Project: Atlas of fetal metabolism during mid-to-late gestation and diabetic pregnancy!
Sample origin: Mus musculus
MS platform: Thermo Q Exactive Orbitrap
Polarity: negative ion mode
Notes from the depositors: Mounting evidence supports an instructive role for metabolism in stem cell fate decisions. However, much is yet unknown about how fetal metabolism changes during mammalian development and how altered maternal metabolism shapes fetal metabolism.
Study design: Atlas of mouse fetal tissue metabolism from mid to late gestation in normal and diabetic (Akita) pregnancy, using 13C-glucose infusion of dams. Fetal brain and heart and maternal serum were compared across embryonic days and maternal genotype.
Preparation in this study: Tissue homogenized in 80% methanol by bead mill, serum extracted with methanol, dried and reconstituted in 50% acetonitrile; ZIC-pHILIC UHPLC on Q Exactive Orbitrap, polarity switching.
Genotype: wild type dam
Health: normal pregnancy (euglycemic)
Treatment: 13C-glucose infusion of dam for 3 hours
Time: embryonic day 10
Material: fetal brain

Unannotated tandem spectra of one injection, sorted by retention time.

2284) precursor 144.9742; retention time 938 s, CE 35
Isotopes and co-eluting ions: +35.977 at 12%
top (>60%) | 56.9944
mid (5-25%) | 60.9917 83.0487 100.9841 101.0593
low (<5%) | 59.9217 99.0412

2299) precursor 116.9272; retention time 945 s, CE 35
top (>60%) | 116.9271
high (25-60%) | 60.9917
mid (5-25%) | 72.9683 73.0282 74.9923 99.9244
low (<5%) | 56.0123 59.0124 90.9698 98.1294

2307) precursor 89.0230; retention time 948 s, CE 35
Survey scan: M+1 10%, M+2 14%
top (>60%) | 74.9893
high (25-60%) | 59.0124
mid (5-25%) | 72.9915 75.9609

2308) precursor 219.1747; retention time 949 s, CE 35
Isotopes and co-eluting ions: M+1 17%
top (>60%) | 219.1746
low (<5%) | 78.9577

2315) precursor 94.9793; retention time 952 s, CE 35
top (>60%) | 76.9686 94.9792

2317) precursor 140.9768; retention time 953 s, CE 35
top (>60%) | 74.9924
mid (5-25%) | 75.9931
low (<5%) | 56.9944 60.9916 117.0396 122.9664

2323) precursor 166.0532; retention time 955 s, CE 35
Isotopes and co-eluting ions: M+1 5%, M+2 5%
top (>60%) | 166.0530
high (25-60%) | 79.9559
mid (5-25%) | 68.9943 122.9661 140.9767
low (<5%) | 56.9943 60.9917 80.9638 122.0312

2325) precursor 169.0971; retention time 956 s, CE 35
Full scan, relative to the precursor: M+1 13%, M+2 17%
top (>60%) | 169.0970
mid (5-25%) | 60.0843 66.0435 70.0254 98.0988 125.0957 133.0316 142.1230 150.9357

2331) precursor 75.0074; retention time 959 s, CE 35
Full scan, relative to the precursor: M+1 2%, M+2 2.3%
top (>60%) | 75.0073
mid (5-25%) | 72.9919
low (<5%) | 50.6410 64.9205 65.9698 73.0281

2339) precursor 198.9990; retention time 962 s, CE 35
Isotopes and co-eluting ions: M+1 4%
top (>60%) | 128.9955
high (25-60%) | 68.9943
mid (5-25%) | 58.9925 146.9862
low (<5%) | 154.9585 176.9409

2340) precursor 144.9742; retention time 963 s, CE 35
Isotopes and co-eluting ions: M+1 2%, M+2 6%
top (>60%) | 56.9944
mid (5-25%) | 60.9918 99.0416 100.9843 101.0596
low (<5%) | 83.0489

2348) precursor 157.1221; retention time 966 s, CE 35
top (>60%) | 90.9700 157.1220
mid (5-25%) | 113.0595
low (<5%) | 71.0129 74.0235 91.8863 133.0171 134.9724

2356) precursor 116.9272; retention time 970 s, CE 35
top (>60%) | 116.9272
high (25-60%) | 60.9917
mid (5-25%) | 72.9682 73.0281 99.9244
low (<5%) | 59.0125 71.0487 74.9926 108.8586

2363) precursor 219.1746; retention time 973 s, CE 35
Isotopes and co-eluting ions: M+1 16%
top (>60%) | 219.1747
low (<5%) | 219.0752 219.0968 219.1401 219.2114 219.2170 219.2636

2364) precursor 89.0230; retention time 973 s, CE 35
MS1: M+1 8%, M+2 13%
top (>60%) | 89.0230
low (<5%) | 59.0124 71.0123 73.0102

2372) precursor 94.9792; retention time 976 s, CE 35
top (>60%) | 76.9686 94.9792

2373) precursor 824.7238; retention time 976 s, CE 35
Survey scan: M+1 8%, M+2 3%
top (>60%) | 612.7928
high (25-60%) | 188.9382 400.8668 506.8319 718.7625
mid (5-25%) | 110.9828 475.0977 486.4889 666.7637 675.7969

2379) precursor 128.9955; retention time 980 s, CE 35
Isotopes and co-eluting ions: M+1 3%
top (>60%) | 58.9925 68.9943 128.9955
mid (5-25%) | 85.0279
low (<5%) | 84.9892 90.9274 113.9514

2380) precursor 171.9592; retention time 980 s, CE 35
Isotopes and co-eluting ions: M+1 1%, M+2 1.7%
top (>60%) | 65.9947 154.9463
high (25-60%) | 154.9594
mid (5-25%) | 51.9775 57.9094 111.0801 127.0755

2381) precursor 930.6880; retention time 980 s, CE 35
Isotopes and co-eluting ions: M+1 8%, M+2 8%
top (>60%) | 188.9384 612.7962 718.7591
high (25-60%) | 81.9799 198.9438

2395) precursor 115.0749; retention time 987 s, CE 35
top (>60%) | 71.0125
high (25-60%) | 59.9839 115.0752
mid (5-25%) | 56.9945 68.9942 71.0487 74.0230 74.9921 76.0978

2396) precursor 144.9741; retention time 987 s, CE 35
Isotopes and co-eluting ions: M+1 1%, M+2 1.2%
top (>60%) | 56.9944
mid (5-25%) | 60.9917 100.9841
low (<5%) | 99.0413

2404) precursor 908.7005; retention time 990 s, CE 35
top (>60%) | 718.7601
high (25-60%) | 179.0740 190.8344 248.1754 383.8153 405.4836 612.7940 630.1847

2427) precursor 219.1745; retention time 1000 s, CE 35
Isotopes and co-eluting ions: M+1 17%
top (>60%) | 219.1747
low (<5%) | 219.0806 219.2564

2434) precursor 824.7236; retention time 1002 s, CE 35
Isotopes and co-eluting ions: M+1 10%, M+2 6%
top (>60%) | 612.7947
high (25-60%) | 400.8678 506.8314 718.7642
mid (5-25%) | 257.7810 286.7524 296.9224 302.9975 319.0086 719.6896

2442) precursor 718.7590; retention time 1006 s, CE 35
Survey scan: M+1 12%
top (>60%) | 400.8649 506.8331
high (25-60%) | 188.9390 612.7972
mid (5-25%) | 50.0214 67.0167 67.0832 216.1828 376.3501 628.7932

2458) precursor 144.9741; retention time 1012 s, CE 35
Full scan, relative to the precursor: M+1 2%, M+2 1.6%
top (>60%) | 56.9944
mid (5-25%) | 60.9917 100.9842

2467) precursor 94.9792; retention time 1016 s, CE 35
top (>60%) | 76.9686 94.9792

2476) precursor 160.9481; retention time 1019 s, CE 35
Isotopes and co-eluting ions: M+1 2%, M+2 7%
top (>60%) | 60.9917 72.9683
mid (5-25%) | 116.9582

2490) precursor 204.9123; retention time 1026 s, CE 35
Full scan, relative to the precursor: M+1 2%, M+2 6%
top (>60%) | 56.9944 204.9124
mid (5-25%) | 59.9839 72.9683 114.9636
low (<5%) | 82.9735 130.9371

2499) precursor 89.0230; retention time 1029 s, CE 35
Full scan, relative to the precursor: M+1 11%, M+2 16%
top (>60%) | 89.0230
low (<5%) | 51.2653 51.3893 59.0126 61.4010 65.1912 77.6802

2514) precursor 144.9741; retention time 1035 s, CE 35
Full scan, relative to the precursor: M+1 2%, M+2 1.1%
top (>60%) | 56.9944
mid (5-25%) | 60.9917 100.9841
low (<5%) | 99.0413

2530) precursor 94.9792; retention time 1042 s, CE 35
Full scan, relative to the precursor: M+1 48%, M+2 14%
top (>60%) | 76.9686 94.9792

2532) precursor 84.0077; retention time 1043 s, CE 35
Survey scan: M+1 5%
top (>60%) | 51.5996 54.4862 58.4423 66.1966 80.1377

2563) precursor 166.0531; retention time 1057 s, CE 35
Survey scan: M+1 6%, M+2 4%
top (>60%) | 166.0531
high (25-60%) | 68.9943 79.9559
mid (5-25%) | 60.9917 122.9662 140.9767
low (<5%) | 56.9943 80.9640 122.0311

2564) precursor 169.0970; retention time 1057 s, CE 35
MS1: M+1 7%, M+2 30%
top (>60%) | 169.0971
mid (5-25%) | 59.6466 113.7937 119.8065 125.0960

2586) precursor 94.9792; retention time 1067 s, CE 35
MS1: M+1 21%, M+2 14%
top (>60%) | 76.9686 94.9792

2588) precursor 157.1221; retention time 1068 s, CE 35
top (>60%) | 74.9924 157.1221
high (25-60%) | 90.9701
mid (5-25%) | 60.9916 75.9930 94.9790 113.0595
low (<5%) | 56.9945 97.0647 113.0959

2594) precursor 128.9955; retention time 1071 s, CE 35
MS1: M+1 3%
top (>60%) | 58.9925 68.9943 128.9955
mid (5-25%) | 85.0280

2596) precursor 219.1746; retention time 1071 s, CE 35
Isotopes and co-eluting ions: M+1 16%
top (>60%) | 219.1747
low (<5%) | 60.9916

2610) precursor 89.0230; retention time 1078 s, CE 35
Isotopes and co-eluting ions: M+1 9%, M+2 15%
top (>60%) | 89.0230
low (<5%) | 59.0123 71.0124 73.0098 80.9688

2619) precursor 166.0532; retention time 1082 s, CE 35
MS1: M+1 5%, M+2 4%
top (>60%) | 166.0531
high (25-60%) | 79.9559
mid (5-25%) | 68.9943 122.9662
low (<5%) | 60.9917 80.9636 140.9770

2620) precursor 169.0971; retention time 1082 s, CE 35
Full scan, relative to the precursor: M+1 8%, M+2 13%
top (>60%) | 169.0968
mid (5-25%) | 58.0282 71.0126 111.8415 125.0961 126.1004

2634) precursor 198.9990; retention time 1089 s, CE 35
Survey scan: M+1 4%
top (>60%) | 128.9955
high (25-60%) | 68.9943
mid (5-25%) | 58.9925 60.9917 146.9862 154.9584
low (<5%) | 74.9922 78.9576 130.9911 176.9414

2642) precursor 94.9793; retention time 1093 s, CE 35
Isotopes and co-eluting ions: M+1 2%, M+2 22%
top (>60%) | 76.9686 94.9792

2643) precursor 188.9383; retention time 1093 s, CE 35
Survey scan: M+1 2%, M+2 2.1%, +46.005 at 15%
top (>60%) | 56.9944 188.9382
mid (5-25%) | 59.9838 114.9638 148.9611
low (<5%) | 59.0064

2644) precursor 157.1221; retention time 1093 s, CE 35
top (>60%) | 90.9699
high (25-60%) | 74.9923 157.1222
mid (5-25%) | 75.9931
low (<5%) | 60.9915 74.0233 78.9576 113.0593 134.9707

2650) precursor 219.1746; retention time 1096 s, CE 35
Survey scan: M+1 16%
top (>60%) | 219.1746
low (<5%) | 94.9918

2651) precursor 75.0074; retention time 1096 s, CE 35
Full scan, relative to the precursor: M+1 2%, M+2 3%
top (>60%) | 75.0073
low (<5%) | 57.7501 72.9919 73.0281

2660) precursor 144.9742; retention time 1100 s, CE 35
top (>60%) | 56.9944
mid (5-25%) | 60.9916 83.0486 99.0412 100.9841 101.0592
low (<5%) | 64.9172 83.0533 99.0801 121.9688

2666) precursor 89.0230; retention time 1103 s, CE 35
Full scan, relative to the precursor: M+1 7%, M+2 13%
top (>60%) | 74.9893
high (25-60%) | 59.0124
mid (5-25%) | 72.9917 75.9608

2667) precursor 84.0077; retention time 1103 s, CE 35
top (>60%) | 70.3069 70.8084 75.5974 78.3814

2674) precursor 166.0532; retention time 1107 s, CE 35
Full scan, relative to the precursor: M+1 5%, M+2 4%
top (>60%) | 166.0531
high (25-60%) | 79.9559
mid (5-25%) | 68.9943 122.9662 140.9766
low (<5%) | 60.9918 80.9637 122.0315

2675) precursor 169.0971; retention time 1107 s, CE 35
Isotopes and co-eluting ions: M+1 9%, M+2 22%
top (>60%) | 169.0970
mid (5-25%) | 68.9016 73.9095 95.0788 98.0239 125.0957 150.9375

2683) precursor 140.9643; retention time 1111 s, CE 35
top (>60%) | 74.9923
mid (5-25%) | 56.9944 75.9932
low (<5%) | 140.9643

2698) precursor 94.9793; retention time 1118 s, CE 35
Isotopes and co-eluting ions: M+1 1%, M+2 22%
top (>60%) | 76.9686 94.9792

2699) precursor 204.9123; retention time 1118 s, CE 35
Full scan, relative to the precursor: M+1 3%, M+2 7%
top (>60%) | 56.9944 204.9124
mid (5-25%) | 59.9838 114.9636 120.9709
low (<5%) | 72.9685

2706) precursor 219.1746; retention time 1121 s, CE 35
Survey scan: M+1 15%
top (>60%) | 219.1747
low (<5%) | 219.0781 219.1313 219.2087 219.2584

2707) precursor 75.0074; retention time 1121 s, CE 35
top (>60%) | 75.0073
low (<5%) | 60.0984 62.8969 63.5108 72.9914

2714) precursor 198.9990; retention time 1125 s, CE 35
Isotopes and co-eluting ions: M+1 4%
top (>60%) | 128.9954
high (25-60%) | 68.9943
mid (5-25%) | 58.9925 146.9861 154.9587
low (<5%) | 78.9576 130.9911 132.9829
